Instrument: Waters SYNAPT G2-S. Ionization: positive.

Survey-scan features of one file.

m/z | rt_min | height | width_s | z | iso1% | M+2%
163.123 | 10.67 | 2.1e2 | 36 | - | - | -
245.100 | 10.73 | 1.1e3 | 236 | - | - | -
465.214 | 10.73 | 6.0e2 | 56 | - | - | -
190.098 | 10.73 | 4.0e2 | 44 | - | - | -
430.390 | 10.73 | 3.9e2 | 48 | - | - | -
191.128 | 10.73 | 3.6e2 | 97 | - | - | -
313.214 | 10.73 | 2.8e2 | 48 | - | - | -
448.889 | 10.73 | 2.0e2 | 28 | - | - | -
327.250 | 10.73 | 1.8e2 | 28 | - | - | -
180.113 | 10.81 | 3.7e2 | 76 | - | - | -
240.004 | 10.81 | 3.6e2 | 72 | - | - | -
396.871 | 10.81 | 3.4e2 | 36 | - | - | -
380.899 | 10.81 | 2.7e2 | 33 | - | - | -
172.098 | 10.81 | 2.5e2 | 23 | - | - | -
315.177 | 10.87 | 9.7e2 | 261 | - | - | -
305.155 | 10.87 | 4.8e2 | 125 | - | - | -
377.122 | 10.87 | 4.5e2 | 28 | - | - | -
138.092 | 10.87 | 3.4e2 | 68 | - | - | -
243.085 | 10.87 | 3.1e2 | 44 | - | - | -
245.133 | 10.87 | 3.0e2 | 35 | - | - | -
279.192 | 10.87 | 2.9e2 | 21 | - | - | -
261.072 | 10.87 | 1.8e2 | 44 | - | - | -
271.187 | 10.95 | 9.8e2 | 201 | - | - | -
326.378 | 10.95 | 6.9e2 | 161 | - | - | -
216.128 | 10.95 | 6.0e2 | 156 | - | - | -
236.164 | 10.95 | 4.8e2 | 28 | - | - | -
514.868 | 10.95 | 4.0e2 | 36 | - | - | -
286.950 | 10.95 | 3.7e2 | 100 | - | - | -
161.108 | 10.95 | 3.5e2 | 164 | - | - | -
221.075 | 10.95 | 3.4e2 | 96 | - | - | -
153.114 | 10.95 | 3.0e2 | 88 | - | - | -
241.106 | 10.95 | 2.3e2 | 59 | - | - | -
160.089 | 10.95 | 2.2e2 | 33 | - | - | -
582.401 | 11.00 | 1.6e3 | 36 | 2 | 74 | -
261.132 | 11.00 | 1.2e3 | 33 | - | - | -
135.003 | 11.00 | 8.3e2 | 160 | - | - | -
582.860 | 11.00 | 7.8e2 | 137 | - | - | -
650.848 | 11.00 | 7.0e2 | 124 | - | - | -
734.808 | 11.00 | 5.7e2 | 107 | - | - | -
136.087 | 11.00 | 4.5e2 | 241 | - | - | -
227.127 | 11.00 | 4.1e2 | 31 | - | - | -
178.133 | 11.00 | 3.5e2 | 31 | - | - | -
161.019 | 11.00 | 2.6e2 | 72 | - | - | -
361.243 | 11.00 | 2.4e2 | 68 | - | - | -
231.084 | 11.00 | 2.2e2 | 41 | - | - | -
718.837 | 11.08 | 6.0e2 | 56 | - | - | -
666.819 | 11.08 | 4.1e2 | 43 | - | - | -
287.146 | 11.08 | 3.9e2 | 145 | - | - | -
260.898 | 11.08 | 3.6e2 | 92 | - | - | -
449.199 | 11.08 | 3.6e2 | 71 | - | - | -
373.218 | 11.08 | 3.2e2 | 116 | - | - | -
249.048 | 11.08 | 3.0e2 | 20 | - | - | -
770.846 | 11.08 | 2.9e2 | 25 | - | - | -
401.139 | 11.08 | 2.9e2 | 92 | - | - | -
219.111 | 11.08 | 2.6e2 | 56 | - | - | -
776.795 | 11.08 | 2.4e2 | 41 | - | - | -
258.139 | 11.14 | 3.4e2 | 48 | - | - | -
217.080 | 11.14 | 3.2e2 | 25 | - | - | -
465.168 | 11.14 | 2.6e2 | 44 | - | - | -
672.763 | 11.14 | 1.8e2 | 28 | - | - | -
167.093 | 11.14 | 1.6e2 | 36 | - | - | -
786.822 | 11.20 | 5.8e2 | 92 | - | - | -
151.123 | 11.20 | 4.7e2 | 199 | - | - | -
244.923 | 11.20 | 4.5e2 | 92 | - | - | -
188.120 | 11.20 | 3.9e2 | 23 | - | - | -
640.817 | 11.20 | 3.5e2 | 89 | - | - | -
120.081 | 11.20 | 2.7e2 | 28 | - | - | -
251.126 | 11.20 | 2.6e2 | 15 | - | - | -
588.807 | 11.20 | 2.4e2 | 79 | - | - | -
342.864 | 11.20 | 2.2e2 | 51 | - | - | -
611.422 | 11.28 | 1.5e3 | 13 | - | - | -
598.837 | 11.28 | 6.1e2 | 51 | - | - | -
845.696 | 11.28 | 4.0e2 | 76 | 1 | 60 | -
157.084 | 11.28 | 3.8e2 | 179 | - | - | -
262.113 | 11.28 | 3.0e2 | 51 | - | - | -
182.191 | 11.28 | 2.9e2 | 40 | - | - | -
430.242 | 11.28 | 2.8e2 | 52 | - | - | -
551.631 | 11.28 | 2.4e2 | 25 | - | - | -
487.206 | 11.28 | 2.2e2 | 16 | - | - | -
361.146 | 11.33 | 1.3e3 | 241 | - | - | -
702.860 | 11.33 | 4.9e2 | 41 | - | - | -
750.784 | 11.33 | 4.8e2 | 84 | - | - | -
350.255 | 11.33 | 3.3e2 | 35 | - | - | -
175.125 | 11.33 | 3.0e2 | 20 | - | - | -
151.098 | 11.33 | 2.9e2 | 64 | - | - | -
137.072 | 11.33 | 2.8e2 | 112 | - | - | -
400.216 | 11.33 | 2.3e2 | 61 | - | - | -
121.076 | 11.33 | 2.2e2 | 36 | - | - | -
206.131 | 11.33 | 2.1e2 | 28 | - | - | -
514.874 | 11.41 | 7.9e2 | 105 | - | - | -
245.136 | 11.41 | 5.5e2 | 80 | - | - | -
410.846 | 11.41 | 4.1e2 | 31 | - | - | -
802.797 | 11.41 | 4.1e2 | 148 | - | - | -
274.096 | 11.41 | 3.5e2 | 52 | - | - | -
520.821 | 11.41 | 2.5e2 | 72 | - | - | -
367.153 | 11.47 | 8.1e2 | 20 | - | - | -
261.129 | 11.47 | 7.3e2 | 20 | - | - | -
150.103 | 11.47 | 6.5e2 | 216 | - | - | -
258.279 | 11.47 | 6.4e2 | 148 | - | - | -
566.887 | 11.47 | 6.2e2 | 132 | - | - | -
